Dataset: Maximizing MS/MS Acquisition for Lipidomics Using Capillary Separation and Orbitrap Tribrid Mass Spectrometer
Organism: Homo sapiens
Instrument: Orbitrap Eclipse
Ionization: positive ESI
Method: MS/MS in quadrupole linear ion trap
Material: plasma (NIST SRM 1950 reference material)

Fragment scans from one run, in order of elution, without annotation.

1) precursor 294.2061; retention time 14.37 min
56.9400 : 28 / 59.0870 : 4 / 71.0401 : 3 / 81.1030 : 5 / 82.9350 : 3 / 87.0111 : 5 / 95.0830 : 3 / 101.0110 : 9 / 102.1050 : 4 / 107.0911 : 3 / 123.0731 : 91 / 123.9971 : 58 / 148.9461 : 5 / 150.0871 : 6 / 157.0251 : 4 / 160.9991 : 41 / 165.0190 : 12 / 171.0880 : 7 / 174.9671 : 9 / 178.9900 : 5 / 197.1100 : 6 / 198.0190 : 17 / 203.0530 : 35 / 221.0461 : 100 / 234.0931 : 4 / 235.0281 : 3 / 238.1010 : 6 / 247.9420 : 2 / 257.9871 : 3 / 276.0110 : 4 / 277.1760 : 8

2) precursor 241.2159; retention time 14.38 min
54.9161 : 46 / 56.9251 : 100 / 67.0050 : 26 / 69.0411 : 56 / 71.0680 : 28 / 73.0261 : 13 / 81.0260 : 37 / 83.0570 : 58 / 85.0200 : 18 / 93.0460 : 19 / 95.0530 : 48 / 97.0991 : 30 / 104.9451 : 24 / 107.0100 : 14 / 109.1260 : 45 / 111.1220 : 20 / 113.0340 : 8 / 114.0320 : 11 / 121.0810 : 35 / 123.1200 : 23 / 125.1361 : 11 / 126.9811 : 11 / 135.0500 : 26 / 140.9910 : 8 / 143.1041 : 9 / 145.1291 : 12 / 153.0950 : 12 / 155.1050 : 9 / 157.0330 : 22 / 167.0981 : 14 / 171.0100 : 23 / 185.1220 : 80 / 195.0711 : 10 / 205.1001 : 11 / 213.2220 : 27 / 223.0930 : 38

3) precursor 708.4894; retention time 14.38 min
71.0970 : 11 / 86.9860 : 19 / 89.1171 : 75 / 120.8940 : 5 / 130.9790 : 10 / 133.1461 : 100 / 135.1690 : 6 / 146.9711 : 9 / 164.9350 : 14 / 175.0121 : 15 / 177.1630 : 22 / 183.9570 : 16 / 193.1520 : 14 / 203.0240 : 8 / 209.2090 : 6 / 218.9580 : 8 / 233.0550 : 30 / 235.1810 : 9 / 241.1931 : 5 / 255.1470 : 12 / 275.3120 : 7 / 277.2201 : 57 / 277.7910 : 5 / 321.3770 : 7 / 336.9070 : 5 / 354.0910 : 7 / 367.2421 : 5 / 433.4750 : 8 / 552.2170 : 6 / 564.7760 : 7 / 579.3851 : 18 / 613.4211 : 6 / 634.2520 : 7 / 668.4390 : 8 / 691.5081 : 13 / 708.4821 : 63

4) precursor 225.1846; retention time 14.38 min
42.9100 : 3 / 54.9361 : 100 / 56.9240 : 12 / 66.9740 : 6 / 68.9740 : 11 / 70.9620 : 4 / 79.0760 : 16 / 80.9960 : 43 / 85.0790 : 3 / 93.0390 : 3 / 97.0220 : 3 / 99.0231 : 4 / 105.0520 : 61 / 107.0550 : 2 / 109.1160 : 8 / 119.0240 : 4 / 121.0401 : 2 / 123.0721 : 7 / 127.0051 : 2 / 132.9591 : 2 / 137.0450 : 4 / 141.1170 : 4 / 147.0311 : 7 / 151.1131 : 3 / 155.0650 : 4 / 164.9840 : 3 / 168.9550 : 3 / 179.0400 : 2 / 197.1081 : 4 / 208.9301 : 4

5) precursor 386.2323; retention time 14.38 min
56.9720 : 14 / 72.9930 : 16 / 81.0561 : 10 / 84.9970 : 9 / 91.0260 : 20 / 92.9940 : 11 / 99.0681 : 12 / 109.0880 : 9 / 119.1301 : 100 / 120.0460 : 64 / 122.9870 : 11 / 135.0890 : 18 / 149.0450 : 25 / 166.9970 : 27 / 175.0020 : 10 / 223.1370 : 32 / 225.0600 : 46 / 226.0130 : 21 / 226.8160 : 29 / 227.1750 : 38 / 228.9220 : 16 / 239.0840 : 23 / 239.9510 : 12 / 240.9220 : 22 / 241.2260 : 18 / 246.0001 : 15 / 275.0641 : 10 / 297.1411 : 24 / 298.2021 : 14 / 298.8760 : 18 / 301.0360 : 23 / 313.1030 : 19 / 331.1370 : 42 / 341.0330 : 9 / 369.1930 : 12 / 370.0310 : 9

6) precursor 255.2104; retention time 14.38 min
55.0011 : 30 / 56.9511 : 71 / 66.9600 : 23 / 68.9841 : 53 / 71.0691 : 27 / 80.9970 : 44 / 82.9861 : 33 / 85.0611 : 24 / 93.0291 : 21 / 95.1080 : 40 / 97.0051 : 33 / 98.9750 : 14 / 106.9841 : 24 / 109.1281 : 32 / 111.0640 : 19 / 114.0860 : 16 / 119.1100 : 29 / 121.0770 : 30 / 123.1260 : 28 / 125.0770 : 19 / 131.0080 : 16 / 133.1471 : 14 / 135.1340 : 43 / 137.0981 : 15 / 142.0531 : 17 / 143.0131 : 18 / 148.9500 : 28 / 157.0950 : 34 / 159.0611 : 25 / 171.0870 : 44 / 173.0470 : 31 / 185.0941 : 29 / 195.0650 : 44 / 199.1080 : 100 / 213.1930 : 27 / 237.1620 : 34

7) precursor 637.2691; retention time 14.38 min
147.0160 : 2 / 337.0291 : 3 / 393.0660 : 5 / 468.9850 : 5 / 525.1990 : 48 / 581.2230 : 100 / 582.1260 : 3 / 619.4150 : 2

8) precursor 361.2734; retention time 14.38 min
55.0151 : 3 / 56.9840 : 5 / 66.9431 : 4 / 68.9750 : 4 / 71.1010 : 3 / 79.0830 : 4 / 85.0860 : 3 / 95.0641 : 10 / 105.0060 : 5 / 107.0400 : 4 / 109.0680 : 5 / 121.0920 : 5 / 123.1230 : 5 / 128.9380 : 100 / 133.0880 : 5 / 135.0670 : 4 / 138.9500 : 5 / 143.1371 : 4 / 149.0630 : 4 / 151.0760 : 3 / 156.9790 : 8 / 158.9641 : 4 / 162.9730 : 4 / 165.1160 : 4 / 177.1740 : 5 / 178.9530 : 3 / 185.0260 : 59 / 203.2311 : 3 / 217.1130 : 3 / 259.1380 : 4 / 269.0740 : 3 / 287.0381 : 4 / 301.1310 : 10 / 319.0660 : 5 / 325.3111 : 3 / 343.2450 : 13

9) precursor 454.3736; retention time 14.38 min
56.9250 : 40 / 59.0040 : 23 / 68.9160 : 19 / 71.0980 : 89 / 81.0130 : 24 / 83.0570 : 41 / 86.1030 : 14 / 89.1170 : 77 / 99.1180 : 22 / 101.0320 : 34 / 102.0690 : 21 / 123.0890 : 20 / 124.0750 : 13 / 125.0630 : 13 / 133.0851 : 100 / 134.9990 : 13 / 148.9440 : 20 / 175.0760 : 15 / 177.1480 : 21 / 184.0911 : 31 / 209.1950 : 13 / 210.1940 : 25 / 211.1860 : 15 / 227.1261 : 17 / 228.1390 : 14 / 239.1471 : 68 / 283.0511 : 33 / 320.0200 : 19 / 394.2330 : 23 / 401.4141 : 26 / 418.3371 : 14 / 419.3540 : 24 / 426.2350 : 22 / 436.1730 : 42 / 437.1710 : 20 / 437.5360 : 22

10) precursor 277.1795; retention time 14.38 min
55.0770 : 18 / 56.9620 : 72 / 59.9520 : 54 / 68.9840 : 14 / 71.0780 : 17 / 73.0040 : 13 / 81.0160 : 19 / 82.9351 : 23 / 85.0120 : 13 / 96.0751 : 19 / 104.8901 : 17 / 119.0280 : 14 / 119.9910 : 19 / 122.9800 : 23 / 124.0730 : 13 / 134.1160 : 21 / 137.8970 : 17 / 144.9390 : 18 / 150.0870 : 13 / 157.9361 : 16 / 160.0710 : 29 / 162.1000 : 26 / 164.0770 : 15 / 164.9481 : 29 / 165.8970 : 22 / 175.9370 : 18 / 177.8520 : 21 / 184.1650 : 15 / 206.1460 : 18 / 219.1990 : 38 / 220.1251 : 30 / 222.0580 : 53 / 232.2260 : 23 / 236.1171 : 100 / 260.2270 : 20 / 261.1390 : 86

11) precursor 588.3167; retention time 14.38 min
82.9191 : 6 / 85.0590 : 6 / 86.9991 : 3 / 89.0770 : 19 / 90.0690 : 7 / 101.1080 : 6 / 119.0660 : 100 / 123.1450 : 3 / 125.1321 : 3 / 132.9420 : 25 / 134.0561 : 5 / 135.1520 : 8 / 157.0810 : 4 / 174.8950 : 7 / 176.9921 : 10 / 184.0420 : 3 / 219.0350 : 4 / 221.1650 : 6 / 227.0740 : 3 / 235.0480 : 4 / 269.0820 : 3 / 289.2211 : 6 / 303.0940 : 4 / 399.1490 : 18 / 417.2620 : 4 / 424.3290 : 3 / 496.3600 : 4 / 508.2740 : 4 / 516.2650 : 3 / 521.2130 : 4 / 553.0840 : 9 / 553.4250 : 4 / 562.6750 : 3 / 570.2910 : 4 / 571.3431 : 15 / 579.0840 : 4

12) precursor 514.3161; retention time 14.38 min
56.9260 : 4 / 80.9720 : 4 / 83.1000 : 6 / 84.9510 : 4 / 87.0280 : 3 / 88.0930 : 25 / 89.0081 : 10 / 94.9211 : 5 / 100.0911 : 100 / 102.0930 : 3 / 111.0311 : 4 / 113.0221 : 4 / 119.1330 : 25 / 121.0130 : 5 / 122.9180 : 5 / 127.1701 : 3 / 133.0701 : 17 / 149.1041 : 5 / 160.8841 : 4 / 202.1850 : 5 / 216.1031 : 5 / 227.2231 : 9 / 285.1150 : 5 / 310.2600 : 26 / 314.9930 : 3 / 385.1121 : 3 / 393.9111 : 6 / 407.1990 : 8 / 415.2071 : 11 / 429.0290 : 5 / 443.3380 : 23 / 455.1250 : 13 / 461.4050 : 5 / 486.2271 : 4 / 496.4061 : 5 / 497.1841 : 4
